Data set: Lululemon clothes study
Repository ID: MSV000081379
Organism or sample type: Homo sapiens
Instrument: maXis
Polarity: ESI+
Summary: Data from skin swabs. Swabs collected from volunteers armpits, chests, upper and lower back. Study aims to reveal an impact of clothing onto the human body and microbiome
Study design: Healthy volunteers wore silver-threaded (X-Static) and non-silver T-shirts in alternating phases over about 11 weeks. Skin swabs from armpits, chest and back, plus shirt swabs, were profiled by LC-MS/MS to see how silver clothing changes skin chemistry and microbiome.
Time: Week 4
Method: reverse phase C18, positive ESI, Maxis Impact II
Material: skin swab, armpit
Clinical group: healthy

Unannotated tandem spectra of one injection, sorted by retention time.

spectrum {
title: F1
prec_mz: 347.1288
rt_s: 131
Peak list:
99.039 0.070
111.036 0.064
127.058 0.057
147.051 0.057
153.053 0.085
154.058 0.057
156.174 0.066
157.081 0.061
159.080 0.053
170.054 0.070
171.114 0.087
177.092 0.051
185.081 1.000
185.113 0.068
186.085 0.273
187.082 0.076
213.115 0.064
217.026 0.057
219.049 0.064
247.098 0.053
259.044 0.059
282.194 0.057
311.185 0.053
314.037 0.055
317.122 0.055
327.044 0.064
333.151 0.057
345.139 0.066
}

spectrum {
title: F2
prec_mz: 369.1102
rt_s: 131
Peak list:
204.138 0.129
211.088 0.135
213.985 0.159
215.029 0.153
229.094 0.177
250.998 0.071
257.102 0.129
257.204 0.053
263.092 0.129
264.894 0.206
289.063 0.129
323.036 0.106
325.144 0.165
349.124 0.118
367.144 0.259
367.202 0.147
369.114 1.000
}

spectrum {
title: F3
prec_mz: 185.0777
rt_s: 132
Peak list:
86.065 0.210
95.036 0.145
108.088 0.123
125.061 0.188
125.990 0.232
153.055 0.370
154.061 0.268
158.986 0.225
167.104 0.225
168.064 0.246
169.083 0.167
169.109 0.065
170.055 0.181
185.081 1.000
}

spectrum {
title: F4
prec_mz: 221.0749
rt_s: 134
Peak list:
91.052 0.833
112.992 0.889
157.016 1.000
167.077 0.889
167.105 0.528
178.976 0.639
193.126 0.639
201.105 0.944
204.021 0.528
205.044 0.528
}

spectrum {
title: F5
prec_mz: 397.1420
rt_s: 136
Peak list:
123.120 0.372
159.094 0.212
165.085 0.159
167.068 0.203
185.045 0.336
209.073 0.177
210.093 0.195
220.052 0.203
235.095 0.195
241.972 0.248
245.763 0.168
251.150 0.239
280.084 0.274
286.034 0.195
286.102 0.186
287.073 0.195
310.118 0.212
333.052 0.159
337.102 0.248
337.159 0.186
338.164 0.177
345.128 0.310
357.151 0.230
363.191 0.221
381.084 0.248
388.149 0.239
395.125 0.203
397.144 1.000
}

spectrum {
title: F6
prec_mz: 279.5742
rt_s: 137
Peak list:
85.027 0.241
90.046 0.226
97.026 0.428
98.976 0.271
153.056 0.353
154.058 0.256
163.042 0.226
169.098 0.241
174.894 0.233
180.075 0.278
183.062 0.256
184.084 0.256
185.081 1.000
189.010 0.233
192.081 0.263
196.991 0.241
207.022 0.338
211.053 0.241
219.034 0.241
222.974 0.233
232.061 0.233
247.060 0.293
253.053 0.241
259.018 0.233
259.059 0.692
268.031 0.301
268.072 0.834
277.071 0.489
}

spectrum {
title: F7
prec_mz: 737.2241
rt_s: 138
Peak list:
185.084 0.200
235.031 0.137
236.036 0.244
259.070 0.175
268.070 0.150
295.050 0.137
295.139 0.200
314.075 0.150
315.040 0.175
315.086 0.144
329.930 0.175
380.050 0.131
401.045 0.156
423.099 0.156
440.186 0.206
465.130 0.169
467.936 0.144
495.673 0.231
498.154 1.000
498.656 0.162
499.154 0.288
501.146 0.350
509.194 0.144
512.196 0.250
517.123 0.181
579.196 0.162
734.000 0.175
737.230 0.137
}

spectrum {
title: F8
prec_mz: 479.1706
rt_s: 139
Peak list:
86.095 0.286
134.050 0.246
153.054 0.175
155.061 0.238
184.068 0.230
185.077 0.524
185.131 0.214
209.082 0.349
221.081 0.246
227.097 0.167
227.127 0.230
229.055 0.214
251.127 1.000
252.128 0.222
263.089 0.198
264.097 0.190
281.108 0.182
299.103 0.397
299.283 0.246
311.083 0.182
317.130 0.206
326.089 0.167
333.107 0.190
340.085 0.206
354.105 0.190
376.112 0.310
431.055 0.222
438.242 0.167
}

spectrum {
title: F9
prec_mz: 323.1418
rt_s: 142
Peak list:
85.038 0.219
136.920 0.122
139.051 0.236
174.036 0.163
189.142 0.260
229.151 0.146
234.067 0.163
238.048 0.276
248.936 0.195
259.028 0.138
271.282 0.049
278.915 0.122
303.178 0.098
304.066 0.163
305.165 0.203
307.153 0.203
311.058 0.154
318.108 0.146
321.078 0.211
323.143 1.000
}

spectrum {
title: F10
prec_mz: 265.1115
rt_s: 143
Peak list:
81.069 0.931
143.102 0.724
156.886 0.793
167.043 0.966
206.985 0.414
220.105 0.621
225.109 0.483
228.995 1.000
235.003 0.724
240.997 0.862
248.026 0.621
253.072 0.724
}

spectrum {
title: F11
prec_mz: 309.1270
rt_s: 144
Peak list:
99.085 0.274
117.080 0.282
117.101 0.355
133.026 0.137
163.121 0.129
166.082 0.218
193.095 0.153
201.891 0.210
242.937 0.282
248.076 0.226
251.087 0.226
251.150 0.169
257.073 0.194
259.076 0.266
290.083 0.177
290.912 0.202
293.144 0.202
293.199 0.145
307.112 0.169
307.126 0.161
307.158 0.137
309.131 1.000
}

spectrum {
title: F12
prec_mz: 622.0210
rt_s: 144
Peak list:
224.920 0.124
227.088 0.124
227.962 0.124
232.917 0.130
242.996 0.124
245.105 0.212
266.144 0.130
274.935 0.140
289.951 0.150
305.074 0.135
309.960 0.140
337.113 0.155
350.950 0.161
351.121 0.124
355.204 0.166
358.153 0.150
369.920 0.150
371.976 0.155
388.345 0.140
410.860 0.145
425.130 0.161
474.802 0.155
488.015 0.155
491.210 0.161
538.010 0.135
539.882 0.145
540.021 0.171
622.029 1.000
}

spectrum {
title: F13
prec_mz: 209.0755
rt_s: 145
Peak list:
109.053 0.036
121.063 0.046
123.080 0.050
133.099 0.024
133.164 0.012
144.002 0.048
149.061 0.069
162.006 0.093
170.110 0.030
172.953 0.046
192.995 0.038
209.078 1.000
}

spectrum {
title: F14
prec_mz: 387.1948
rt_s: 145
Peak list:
95.085 0.210
95.106 0.155
113.062 0.144
115.067 0.160
123.080 0.193
147.115 0.160
149.092 0.155
151.072 0.144
161.138 0.144
162.135 0.133
163.112 0.160
176.105 0.138
189.087 0.144
189.125 0.171
206.798 0.149
207.137 1.000
208.144 0.238
209.004 0.144
209.139 0.160
225.149 0.365
274.866 0.138
288.133 0.182
294.105 0.221
297.106 0.171
327.119 0.155
370.871 0.138
385.161 0.315
385.255 0.304
}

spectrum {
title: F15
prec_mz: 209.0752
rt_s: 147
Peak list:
93.022 0.079
109.101 0.096
119.088 0.073
149.098 0.083
150.102 0.066
151.092 0.049
157.061 0.112
180.078 0.083
181.103 0.026
185.077 0.030
187.063 0.119
190.995 0.076
191.113 0.116
193.084 0.116
209.079 1.000
}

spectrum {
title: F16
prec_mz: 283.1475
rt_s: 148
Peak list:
107.089 0.073
116.063 0.068
129.043 0.079
165.101 0.048
167.105 0.063
172.058 0.061
175.073 0.063
183.100 0.066
186.019 0.079
195.029 0.052
197.022 0.077
202.052 0.075
205.038 0.052
209.119 0.036
245.220 0.043
249.153 0.025
260.132 0.052
265.141 0.179
266.139 0.079
267.110 0.045
277.092 0.079
280.888 0.027
283.152 1.000
}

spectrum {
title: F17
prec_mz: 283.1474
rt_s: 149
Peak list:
86.099 0.058
95.090 0.081
97.032 0.077
99.041 0.038
141.030 0.046
155.072 0.067
166.062 0.056
184.109 0.065
189.090 0.046
191.097 0.058
196.076 0.042
213.077 0.054
215.029 0.056
219.136 0.042
222.125 0.050
223.031 0.052
225.052 0.050
237.029 0.048
247.132 0.073
250.097 0.063
253.009 0.052
259.079 0.069
265.141 0.109
266.146 0.052
277.086 0.042
281.150 0.065
281.235 0.042
283.151 1.000
}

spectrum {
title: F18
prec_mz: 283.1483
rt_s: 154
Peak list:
98.112 0.241
106.067 0.139
123.111 0.181
125.095 0.120
132.097 0.090
137.965 0.157
144.102 0.151
156.077 0.157
163.105 0.096
186.067 0.175
193.123 0.199
211.093 0.211
223.239 0.145
225.111 0.187
226.033 0.066
236.168 0.102
247.130 0.114
259.057 0.120
265.143 0.181
266.143 0.096
267.155 0.096
283.150 1.000
}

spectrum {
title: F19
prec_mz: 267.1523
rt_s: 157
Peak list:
95.090 0.082
121.063 0.070
123.080 0.062
155.076 0.067
167.066 0.072
181.079 0.060
187.096 0.062
189.131 0.067
191.110 0.072
205.118 0.047
207.096 0.032
211.117 0.077
213.010 0.055
215.202 0.052
221.025 0.047
222.056 0.070
231.061 0.060
234.153 0.070
247.048 0.055
248.048 0.035
248.901 0.055
249.071 0.045
249.147 0.120
250.135 0.030
251.154 0.065
252.053 0.040
267.156 1.000
}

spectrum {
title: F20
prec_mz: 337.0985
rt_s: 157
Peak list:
109.066 0.524
146.990 1.000
167.061 0.619
174.060 0.333
181.079 0.786
185.088 0.428
199.071 0.595
209.105 0.500
215.050 0.524
222.048 0.428
225.001 0.357
258.964 0.476
263.128 0.524
269.164 0.595
285.684 0.143
286.995 0.405
311.079 0.309
311.104 0.786
313.162 0.381
317.888 0.357
318.059 0.643
319.107 0.405
335.080 0.190
335.149 0.714
}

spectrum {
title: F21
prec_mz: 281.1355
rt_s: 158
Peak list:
95.038 0.540
99.041 0.460
107.068 0.540
113.058 0.640
121.098 0.420
139.060 0.660
161.087 0.500
177.065 0.340
181.014 0.580
195.012 0.540
207.980 0.540
209.110 0.560
217.049 0.540
221.099 0.500
223.072 0.420
231.045 0.540
238.094 0.700
244.918 0.760
247.064 0.280
247.139 0.460
247.245 0.300
258.039 0.660
263.050 0.620
263.124 0.360
265.148 0.540
265.822 0.400
279.091 0.420
279.131 1.000
}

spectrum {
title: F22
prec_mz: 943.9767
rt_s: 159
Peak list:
193.067 0.912
214.113 0.559
232.073 0.588
287.093 0.764
288.911 0.706
407.130 1.000
425.113 0.764
431.708 0.941
459.027 0.618
555.110 0.618
561.189 0.618
573.169 0.529
585.040 0.470
593.121 0.529
646.962 0.823
668.236 0.677
684.786 0.853
690.127 0.559
779.199 0.588
790.334 0.970
797.151 0.823
810.300 0.529
843.224 0.677
858.274 0.735
858.507 0.823
871.945 0.500
895.161 0.500
923.475 0.706
}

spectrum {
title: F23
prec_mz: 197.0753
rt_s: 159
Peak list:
97.996 0.123
151.074 0.155
152.109 0.102
153.091 0.139
162.085 0.102
181.057 0.160
187.063 0.144
194.987 0.080
197.078 1.000
}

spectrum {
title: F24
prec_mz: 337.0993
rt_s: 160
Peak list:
109.063 0.737
121.039 0.658
123.043 1.000
153.068 0.790
167.071 0.526
169.085 0.658
181.062 0.921
211.099 0.526
240.055 0.526
261.186 0.448
263.121 0.290
277.125 0.579
286.078 0.553
295.183 0.474
300.987 0.843
301.084 0.526
310.907 0.500
320.243 0.421
321.019 0.737
327.090 0.553
334.886 0.237
}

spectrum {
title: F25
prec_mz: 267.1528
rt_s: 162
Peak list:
83.088 0.045
133.083 0.041
146.069 0.042
147.084 0.041
161.057 0.113
170.074 0.047
171.124 0.038
173.092 0.035
175.057 0.037
184.087 0.028
185.058 0.028
185.132 0.028
191.086 0.036
207.068 0.035
207.137 0.038
216.094 0.044
219.087 0.029
231.112 0.032
231.136 0.047
243.962 0.029
245.114 0.036
247.994 0.035
249.062 0.029
249.112 0.325
249.142 0.100
250.119 0.049
251.071 0.028
267.156 1.000
}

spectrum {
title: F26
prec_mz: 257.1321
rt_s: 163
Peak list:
127.058 0.148
151.021 0.269
160.951 0.139
169.091 0.269
192.081 0.056
196.768 0.111
209.122 0.139
212.145 0.324
221.161 0.185
235.056 0.176
235.089 0.167
237.060 0.287
239.094 0.241
239.162 0.167
257.132 1.000
}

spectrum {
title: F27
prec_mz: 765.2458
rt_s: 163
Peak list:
173.055 0.572
243.990 0.674
249.084 0.592
269.135 0.510
271.072 0.694
275.044 0.510
304.070 0.653
311.125 0.531
340.023 0.510
359.156 0.510
363.069 0.551
395.129 0.531
401.161 0.674
419.164 0.551
423.153 0.572
439.260 0.612
441.167 0.633
444.035 0.510
463.099 0.612
466.749 0.674
573.211 0.653
588.112 0.633
603.204 1.000
603.272 0.674
604.211 0.816
605.221 0.858
681.710 0.776
717.184 0.715
}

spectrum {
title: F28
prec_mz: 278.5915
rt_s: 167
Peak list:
133.081 0.513
149.016 0.615
152.035 0.744
160.081 0.436
165.024 0.820
165.085 0.564
169.057 0.692
181.039 0.795
195.093 0.667
204.022 0.615
207.022 0.564
215.091 0.513
225.895 0.461
241.118 0.436
243.157 0.692
245.027 0.795
245.127 0.769
247.008 0.718
261.216 0.590
262.095 0.564
263.123 0.615
268.955 1.000
273.129 0.308
276.106 0.820
}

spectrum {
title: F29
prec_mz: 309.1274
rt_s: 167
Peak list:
123.059 0.596
123.083 0.596
139.044 0.447
153.089 0.404
163.111 0.489
178.039 0.766
181.047 0.638
181.119 0.532
182.053 0.532
190.998 0.383
191.149 0.511
223.135 0.532
230.894 0.574
237.060 0.468
245.040 0.553
249.049 0.447
251.136 0.425
268.107 0.404
271.095 0.766
275.097 0.511
281.068 0.617
286.072 0.681
289.077 0.447
290.101 0.659
291.085 0.574
293.179 0.447
299.104 0.659
307.160 1.000
}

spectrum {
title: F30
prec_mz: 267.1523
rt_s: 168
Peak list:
77.008 0.216
111.079 1.000
121.063 0.529
145.127 0.588
178.119 0.294
185.121 0.529
205.118 0.608
209.067 0.314
209.110 0.549
210.200 0.372
221.055 0.627
226.075 0.157
245.121 0.412
248.104 0.510
249.118 0.765
249.144 0.549
265.138 0.294
}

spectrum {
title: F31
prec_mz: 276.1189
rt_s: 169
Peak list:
97.992 0.094
111.080 1.000
112.085 0.099
116.005 0.094
124.006 0.065
135.115 0.097
142.020 0.094
151.048 0.165
152.040 0.105
160.015 0.068
160.033 0.080
167.036 0.091
169.056 0.139
179.010 0.074
186.057 0.071
187.066 0.080
192.078 0.088
207.036 0.108
220.079 0.080
221.044 0.097
239.056 0.071
245.149 0.077
247.105 0.074
251.115 0.071
253.091 0.074
257.243 0.088
269.119 0.190
270.102 0.097
}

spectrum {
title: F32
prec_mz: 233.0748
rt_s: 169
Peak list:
111.076 0.300
146.069 0.600
159.124 0.550
173.081 0.675
174.086 0.575
186.087 0.475
211.065 0.325
215.126 0.550
217.102 0.350
222.080 1.000
}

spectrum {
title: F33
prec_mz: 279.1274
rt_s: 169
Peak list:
101.045 0.023
108.039 0.020
111.081 0.034
123.080 0.022
125.019 0.025
144.055 0.015
149.025 0.017
151.046 0.049
152.031 0.092
169.029 0.022
169.057 0.232
170.062 0.019
191.089 0.013
215.073 0.017
219.022 0.013
232.103 0.015
234.117 0.019
243.142 0.021
246.104 0.022
250.059 0.026
251.090 0.022
258.077 0.022
261.100 0.020
261.125 0.020
261.225 0.027
262.105 0.021
263.125 0.018
279.131 1.000
}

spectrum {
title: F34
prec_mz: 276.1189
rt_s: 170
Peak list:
84.054 0.121
93.110 0.106
97.998 0.109
99.043 0.102
111.080 1.000
112.083 0.132
113.087 0.091
134.011 0.125
142.011 0.125
159.047 0.121
166.038 0.094
181.049 0.091
185.018 0.121
202.061 0.121
202.109 0.125
235.031 0.128
242.084 0.102
243.157 0.091
246.066 0.091
246.101 0.117
247.100 0.098
249.861 0.098
256.088 0.113
259.083 0.147
267.089 0.121
269.117 0.287
270.101 0.136
276.120 0.102
}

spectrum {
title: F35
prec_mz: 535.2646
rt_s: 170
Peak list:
101.071 0.054
129.061 0.058
152.033 0.068
169.059 0.100
170.055 0.068
181.138 0.061
191.053 0.079
217.125 0.063
241.100 0.126
253.139 0.063
263.192 0.056
275.084 0.054
279.091 0.065
279.131 1.000
280.136 0.310
281.866 0.065
293.059 0.084
295.019 0.058
295.153 0.065
297.154 0.079
299.121 0.058
378.190 0.070
396.032 0.061
497.169 0.072
510.994 0.063
520.023 0.075
521.478 0.063
533.169 0.063
}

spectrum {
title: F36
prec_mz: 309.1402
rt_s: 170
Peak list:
111.080 0.305
121.067 0.191
129.093 0.221
156.072 0.122
162.072 0.153
175.036 0.153
181.053 0.183
227.124 0.160
233.109 0.183
237.093 0.183
241.038 0.145
241.107 0.137
249.137 0.221
251.121 0.183
257.080 0.221
269.138 0.137
281.068 0.153
289.141 0.176
289.182 0.198
291.139 0.198
291.190 0.206
291.248 0.198
292.135 0.221
293.056 0.160
299.083 0.198
307.159 0.252
307.245 0.176
309.140 1.000
}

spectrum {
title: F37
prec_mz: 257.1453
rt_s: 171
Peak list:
101.070 0.135
101.914 0.047
111.079 0.895
112.084 0.105
119.085 0.102
126.982 0.109
128.147 0.080
129.066 1.000
129.111 0.113
130.048 0.073
130.068 0.076
143.110 0.080
147.072 0.178
156.040 0.120
158.994 0.113
160.986 0.135
173.052 0.113
181.036 0.120
185.023 0.105
196.104 0.087
229.106 0.051
231.042 0.116
239.125 0.127
239.144 0.076
240.121 0.124
241.137 0.058
249.059 0.095
249.109 0.084
}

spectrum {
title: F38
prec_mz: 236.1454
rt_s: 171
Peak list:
88.011 0.090
113.060 1.000
113.087 0.104
114.067 0.087
161.037 0.083
194.023 0.118
201.125 0.108
206.043 0.101
212.984 0.038
214.090 0.087
217.087 0.115
218.162 0.125
218.993 0.042
219.122 0.531
219.261 0.035
221.135 0.090
227.106 0.125
232.996 0.087
234.101 0.125
236.147 0.104
}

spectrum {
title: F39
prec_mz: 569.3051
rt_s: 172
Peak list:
126.052 0.038
219.105 0.038
249.113 0.034
257.099 0.046
283.014 0.039
283.148 0.052
293.127 0.035
300.124 0.049
307.112 0.041
307.152 0.102
309.161 0.050
324.147 0.041
339.146 0.037
341.254 0.041
360.894 0.047
364.117 0.045
368.978 0.035
407.174 0.035
413.087 0.050
420.115 0.039
445.076 0.050
505.127 0.037
506.184 0.035
549.341 0.038
554.969 0.035
562.175 0.035
567.103 0.042
569.312 1.000
}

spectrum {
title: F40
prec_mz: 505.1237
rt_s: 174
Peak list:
109.109 0.418
133.099 0.747
137.096 0.354
162.028 0.671
164.038 0.380
168.080 0.380
173.094 0.405
181.050 0.822
191.143 1.000
209.152 0.595
220.028 0.367
220.049 0.544
235.040 0.506
241.059 0.354
249.096 0.354
250.084 0.380
254.005 0.418
265.139 0.721
269.040 0.367
292.153 0.380
297.030 0.557
343.070 0.367
362.030 0.455
365.083 0.481
371.201 0.405
444.169 0.392
456.122 0.367
502.114 0.367
}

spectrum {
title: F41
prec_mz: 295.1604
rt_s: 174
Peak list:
93.050 0.161
94.073 0.136
121.037 0.110
123.047 0.114
137.062 0.110
139.049 0.297
151.038 0.114
159.079 0.093
176.023 0.169
181.055 0.106
192.064 0.119
209.125 0.085
221.058 0.131
223.061 0.114
227.782 0.047
233.157 0.093
235.135 0.064
237.115 0.102
239.165 0.093
253.088 0.144
262.143 0.123
271.069 0.144
279.142 0.110
291.078 0.110
293.144 0.114
295.165 1.000
}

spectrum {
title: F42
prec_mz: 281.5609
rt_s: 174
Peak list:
112.990 0.190
116.985 0.166
156.074 0.184
165.052 0.166
167.121 0.141
179.024 0.147
181.050 1.000
181.108 0.184
182.047 0.147
189.005 0.147
201.019 0.166
205.007 0.153
210.879 0.190
217.131 0.160
219.012 0.264
221.232 0.184
225.112 0.184
237.026 0.166
246.126 0.123
251.163 0.190
256.254 0.160
264.153 0.123
268.031 0.123
270.052 0.638
270.093 0.172
271.105 0.227
278.011 0.129
279.056 0.429
}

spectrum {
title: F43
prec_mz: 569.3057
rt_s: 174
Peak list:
184.125 0.738
231.036 0.667
240.000 0.714
249.043 0.738
266.105 0.595
267.129 0.738
268.159 0.714
304.098 0.881
313.120 0.643
322.178 0.667
325.169 1.000
326.086 0.619
326.208 0.619
335.138 0.690
341.048 0.785
342.090 0.738
342.175 0.714
361.171 0.643
387.099 0.762
390.055 0.690
450.893 0.714
471.121 0.714
471.878 0.690
500.118 1.000
519.719 0.643
539.096 0.952
561.118 0.619
562.114 0.667
}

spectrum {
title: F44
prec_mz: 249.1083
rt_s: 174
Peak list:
93.131 0.558
121.102 0.692
129.134 0.461
133.058 0.635
139.081 0.538
147.077 0.365
149.098 0.500
153.091 0.461
159.047 0.481
160.083 0.442
162.029 0.596
169.122 0.461
171.049 0.385
172.051 1.000
173.068 0.577
173.162 0.481
175.078 0.538
187.085 0.712
189.054 0.365
189.092 0.442
195.137 0.519
204.081 0.615
205.078 0.385
206.092 0.481
231.094 0.442
231.121 0.635
233.118 0.615
247.089 0.461
}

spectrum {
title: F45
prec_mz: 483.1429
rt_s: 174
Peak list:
85.027 0.097
133.095 0.117
153.086 0.089
161.062 0.113
163.075 0.101
181.048 1.000
182.050 0.117
184.063 0.113
199.054 0.101
203.065 0.117
207.065 0.117
231.067 0.161
233.072 0.101
239.060 0.089
242.053 0.093
249.082 0.137
255.126 0.141
267.171 0.133
321.010 0.097
343.099 0.133
362.186 0.101
386.108 0.093
395.169 0.125
396.139 0.157
429.254 0.101
464.235 0.121
467.153 0.097
481.255 0.113
}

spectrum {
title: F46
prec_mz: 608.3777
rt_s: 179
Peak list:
86.097 0.292
137.052 0.188
163.037 0.182
195.101 0.221
241.047 0.208
249.144 0.188
267.054 0.188
267.158 1.000
267.197 0.188
283.125 0.182
309.155 0.201
313.106 0.299
365.175 0.214
367.169 0.247
367.225 0.247
368.206 0.286
379.182 0.208
393.129 0.188
419.138 0.305
420.139 0.195
434.772 0.208
473.255 0.227
521.164 0.195
563.120 0.195
564.182 0.195
605.274 0.201
606.157 0.188
606.568 0.201
}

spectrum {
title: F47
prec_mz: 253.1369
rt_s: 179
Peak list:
111.115 0.072
147.113 0.104
163.039 0.102
171.104 0.143
181.028 0.048
195.095 0.057
199.065 0.030
207.099 0.081
210.957 0.087
228.952 0.060
230.002 0.164
234.947 0.107
235.116 0.078
239.938 0.066
244.111 0.099
251.074 0.033
251.128 0.051
253.140 1.000
}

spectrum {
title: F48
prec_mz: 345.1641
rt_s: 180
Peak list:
100.115 0.239
105.070 0.167
123.038 0.161
127.110 0.178
132.980 0.194
133.035 0.189
133.065 0.328
135.079 0.172
137.060 1.000
138.063 0.283
147.077 0.144
151.074 0.139
163.077 0.211
164.077 0.144
171.085 0.178
181.053 0.328
185.042 0.178
210.067 0.206
263.115 0.239
267.106 0.233
273.102 0.161
291.085 0.133
292.895 0.178
295.134 0.261
312.141 0.206
328.163 0.222
337.029 0.150
343.203 0.139
}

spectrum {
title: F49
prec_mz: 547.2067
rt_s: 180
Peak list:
181.048 0.057
193.098 0.072
221.046 0.072
223.918 0.070
252.091 0.078
264.088 0.065
267.157 0.139
268.144 0.072
282.090 0.061
285.134 0.107
291.112 0.059
301.096 0.120
303.123 0.070
309.140 0.074
310.152 0.057
329.070 0.057
345.124 0.054
353.087 0.054
397.127 0.063
401.133 0.057
431.109 0.065
445.673 0.059
469.243 0.054
526.981 0.054
532.215 0.054
544.212 0.078
544.715 0.087
547.213 1.000
}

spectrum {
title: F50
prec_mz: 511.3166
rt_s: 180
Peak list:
153.049 0.096
173.063 0.083
176.094 0.078
179.072 0.074
181.048 0.645
195.062 0.074
199.062 0.125
213.057 0.074
219.099 0.071
234.052 0.074
253.139 0.071
266.140 0.069
267.096 0.069
267.157 1.000
267.207 0.081
268.159 0.167
269.161 0.076
309.133 0.071
317.147 0.100
325.095 0.150
326.179 0.091
343.103 0.142
344.126 0.071
358.915 0.074
432.098 0.083
468.764 0.081
480.487 0.076
507.497 0.071
}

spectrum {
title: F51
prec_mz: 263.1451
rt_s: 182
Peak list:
97.101 0.033
102.049 0.036
111.082 0.039
112.983 0.036
113.032 0.028
113.060 1.000
114.064 0.072
133.088 0.026
147.126 0.054
157.074 0.041
166.087 0.043
171.093 0.084
175.091 0.033
177.113 0.041
179.141 0.043
184.139 0.033
189.114 0.043
220.975 0.041
227.123 0.044
245.072 0.034
245.141 0.169
246.120 0.046
247.133 0.044
250.097 0.025
251.090 0.052
263.148 0.203
}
